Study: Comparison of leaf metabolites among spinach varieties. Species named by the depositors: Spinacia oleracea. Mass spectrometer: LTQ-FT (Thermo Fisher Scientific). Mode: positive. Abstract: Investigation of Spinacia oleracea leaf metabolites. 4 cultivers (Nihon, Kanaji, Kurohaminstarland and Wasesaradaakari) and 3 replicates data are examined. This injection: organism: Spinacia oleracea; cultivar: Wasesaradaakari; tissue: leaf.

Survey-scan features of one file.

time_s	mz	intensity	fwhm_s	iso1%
2623	776.505	1.0e4	61	-
2623	463.397	9.1e3	13	-
2623	714.481	8.3e3	22	-
2623	488.261	5.5e3	22	-
2625	878.045	1.5e4	14	-
2625	1390.839	1.0e4	17	-
2625	389.779	8.8e3	11	-
2625	810.936	7.7e3	9	-
2625	714.522	6.0e3	14	-
2627	976.550	1.3e4	50	-
2628	853.477	1.0e4	13	-
2629	959.572	1.4e4	75	-
2629	622.274	1.1e4	15	-
2631	462.394	1.8e4	53	-
2631	477.319	7.1e3	11	-
2633	389.271	3.0e4	17	-
2633	955.572	2.1e4	67	-
2633	376.031	2.0e4	17	-
2633	609.264	1.9e4	117	-
2633	394.321	9.3e3	17	-
2633	768.555	8.6e3	31	-
2634	772.585	7.2e3	9	-
2636	742.539	4.0e4	122	47
2636	389.277	9.2e3	25	-
2636	390.262	7.6e3	9	-
2636	260.179	5.8e3	8	-
2637	522.355	4.2e4	16	37
2639	376.042	3.7e4	10	-
2639	752.523	3.5e4	110	57
2639	975.547	2.5e4	85	-
2639	778.477	2.4e4	17	-
2639	266.232	2.4e4	8	-
2639	1133.741	1.6e4	40	-
2639	1495.688	1.5e4	43	-
2639	775.553	1.5e4	14	-
2639	1278.707	1.3e4	30	-
2639	595.472	1.0e4	13	-
2639	756.516	9.1e3	11	-
2641	260.179	7.2e3	19	-
2642	811.920	1.7e4	29	-
